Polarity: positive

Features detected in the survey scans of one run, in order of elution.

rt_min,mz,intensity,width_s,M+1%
16.35,338.321,2.2e1,7,-
16.35,683.584,1.6e1,5,-
16.35,129.993,2.6e1,8,-
16.35,693.660,1.7e1,7,-
16.36,881.547,7.0e1,3,-
16.36,619.550,4.6e1,20,-
16.36,642.546,4.1e1,6,-
16.36,535.445,2.8e1,3,-
16.36,521.435,2.6e1,4,-
16.36,102.130,2.1e1,4,-
16.36,567.308,1.5e1,4,-
16.36,315.180,1.4e1,6,-
16.37,881.537,7.5e1,5,-
16.37,552.508,7.0e1,10,-
16.37,605.525,4.8e1,4,-
16.37,702.637,4.4e1,6,-
16.37,672.582,4.3e1,13,-
16.37,583.555,4.2e1,7,-
16.37,551.497,3.5e1,9,-
16.37,452.270,3.2e1,4,-
16.37,549.474,3.2e1,5,-
16.37,624.158,3.2e1,4,-
16.37,706.663,2.6e1,6,-
16.37,102.098,1.4e1,5,-
16.38,634.576,7.9e1,21,-
16.38,622.572,7.6e1,10,-
16.38,611.145,6.4e1,5,-
16.39,618.547,7.9e1,21,-
16.39,832.548,3.1e1,3,-
16.39,728.643,2.4e1,4,-
16.39,833.562,2.3e1,5,-
16.39,514.502,1.9e1,7,-
16.39,748.686,1.9e1,3,-
16.39,654.641,1.7e1,4,-
16.39,170.100,1.6e1,5,-
16.40,620.559,8.0e1,19,-
16.40,616.535,5.8e1,8,-
16.40,704.631,3.7e1,4,-
16.40,670.576,3.6e1,4,-
16.40,565.514,3.5e1,4,-
16.40,615.099,2.6e1,5,-
16.41,610.578,6.1e1,18,-
16.41,609.555,5.2e1,7,-
16.41,678.627,4.4e1,5,-
16.41,603.509,3.7e1,4,-
16.41,129.989,2.4e1,8,-
16.41,612.138,5.9e1,10,53
16.41,638.606,5.7e1,10,-
16.41,602.515,5.5e1,10,-
16.41,496.443,2.7e1,3,-
16.41,143.958,2.4e1,4,-
16.42,656.558,5.0e1,7,-
16.42,577.510,4.2e1,14,-
16.43,621.568,5.1e1,7,-
16.43,563.492,4.3e1,10,-
16.43,510.457,4.1e1,12,-
16.43,694.644,2.8e1,4,-
16.43,612.503,2.5e1,4,-
16.43,546.460,2.4e1,5,-
16.43,558.458,2.1e1,7,-
16.43,527.488,1.9e1,6,-
16.43,639.149,1.9e1,6,43
16.43,795.507,1.8e1,3,-
16.43,503.388,1.4e1,4,-
16.44,522.460,4.2e1,10,-
16.44,692.652,3.8e1,4,-
16.44,182.188,3.0e1,22,-
16.44,182.959,1.5e1,5,-
16.45,660.585,5.6e1,15,-
16.45,666.636,4.8e1,4,-
16.45,579.516,4.1e1,8,-
16.45,617.530,3.5e1,6,-
16.45,624.153,2.6e1,5,-
16.45,494.434,1.9e1,3,-
16.45,722.553,1.7e1,4,-
16.45,647.383,1.6e1,3,-
16.46,538.491,6.2e1,10,-
16.46,576.506,5.8e1,17,-
16.46,745.528,4.1e1,3,-
16.46,273.158,4.1e1,5,-
16.46,702.621,3.4e1,3,-
16.46,186.147,1.8e1,4,-
16.46,443.312,1.7e1,4,-
16.46,747.639,1.6e1,5,-
16.46,197.969,1.3e1,4,-
16.46,634.575,7.3e1,4,-
16.46,538.498,6.1e1,9,-
16.46,554.520,5.8e1,16,-
16.46,688.613,4.7e1,3,-
16.46,534.456,4.2e1,15,-
16.46,146.983,3.6e1,21,-
16.46,520.450,2.9e1,4,-
16.46,695.598,2.6e1,4,-
16.47,636.590,6.4e1,16,-
16.47,616.523,5.1e1,4,-
16.47,665.610,3.3e1,3,-
16.47,508.453,3.1e1,10,-
16.47,265.951,3.0e1,6,-
16.47,537.478,2.8e1,7,-
16.47,704.641,2.6e1,6,-
16.48,582.544,7.4e1,4,-
16.48,815.467,3.2e1,4,-
16.48,706.646,2.9e1,6,-
16.48,544.440,2.5e1,3,-
16.48,506.436,1.8e1,5,-
16.49,700.504,8.2e1,3,-
16.49,579.529,4.4e1,4,-
16.49,229.133,3.5e1,7,-
16.49,647.581,3.3e1,3,-
16.49,547.458,2.8e1,7,-
16.49,136.029,1.8e1,6,-
16.50,562.495,5.8e1,7,-
16.50,624.586,5.2e1,3,-
16.50,603.517,4.9e1,6,-
16.50,539.492,3.8e1,7,-
16.50,640.503,2.8e1,4,-
16.51,644.552,5.2e1,8,-
16.51,588.506,5.1e1,18,-
16.51,521.451,1.8e1,4,-
16.52,660.586,6.0e1,8,-
16.52,563.484,3.5e1,5,-
16.52,650.593,7.2e1,3,-
16.52,648.587,6.6e1,5,-
16.52,646.565,5.3e1,7,-
16.52,607.540,4.8e1,4,-
16.52,565.501,3.8e1,10,-
16.52,215.123,3.1e1,13,-
16.52,710.588,1.5e1,4,-
16.53,609.553,5.1e1,6,-
16.53,659.580,3.2e1,4,-
16.53,745.600,1.4e1,5,-
16.54,226.951,4.3e1,5,-
16.54,567.516,3.9e1,11,-
16.54,522.454,3.9e1,3,-
16.54,534.464,3.9e1,5,-
16.54,618.413,3.3e1,5,-
16.54,661.603,2.3e1,4,-
16.54,726.639,1.9e1,7,-
16.54,414.241,1.3e1,5,-
16.55,593.539,4.9e1,15,-
16.55,611.580,3.9e1,5,-
16.55,615.499,3.4e1,8,-
16.55,714.616,2.6e1,6,-
16.55,509.451,1.8e1,6,-
16.56,612.472,5.2e1,4,-
16.56,662.595,5.0e1,4,-
16.56,686.602,4.1e1,4,-
16.56,645.552,3.8e1,3,-
16.56,643.545,3.0e1,3,-
16.56,663.616,2.7e1,3,-
16.56,612.599,2.3e1,6,-
16.57,672.591,3.7e1,5,-
16.57,498.471,2.9e1,10,-
16.57,102.089,2.1e1,5,-
16.57,621.385,2.1e1,9,-
16.57,571.429,1.9e1,3,-
16.57,105.959,1.5e1,9,-
16.57,634.577,7.7e1,9,-
16.57,638.590,5.8e1,4,-
16.57,526.494,4.2e1,13,-
16.57,273.153,3.8e1,2,-
16.57,587.483,2.4e1,4,-
16.57,515.318,2.4e1,6,-
16.58,562.485,5.0e1,10,-
16.58,593.527,4.8e1,8,-
16.58,628.524,4.1e1,3,-
16.58,683.566,2.3e1,6,-
16.58,724.626,1.8e1,5,-
16.58,143.963,1.7e1,6,-
16.59,540.502,4.5e1,10,-
16.59,265.955,4.5e1,7,-
16.59,549.477,3.1e1,6,-
16.59,599.502,2.5e1,5,-
16.60,568.535,7.1e1,11,-
16.60,621.552,4.4e1,5,-
16.60,524.479,4.0e1,5,-
16.60,273.158,3.5e1,3,-
16.60,685.566,2.6e1,4,-
16.60,535.458,2.4e1,3,-
16.60,723.664,1.6e1,3,-
16.61,632.558,6.4e1,3,-
16.61,661.579,3.8e1,6,-
16.61,534.454,3.6e1,7,-
16.61,512.480,2.9e1,9,-
16.61,687.590,2.8e1,5,-
16.61,304.962,1.9e1,4,-
16.61,625.492,1.5e1,4,-
16.62,485.343,6.7e1,4,-
16.62,638.601,5.3e1,10,-
16.62,633.551,4.9e1,4,-
16.62,619.546,4.0e1,3,-
16.62,665.625,3.3e1,7,-
16.62,129.994,3.1e1,5,-
16.62,615.504,2.6e1,4,-
16.62,471.300,2.1e1,6,-
16.63,616.533,5.3e1,13,-
16.63,536.470,4.7e1,5,-
16.63,497.444,1.8e1,4,-
16.63,170.097,1.7e1,5,-
16.63,197.974,1.5e1,4,-
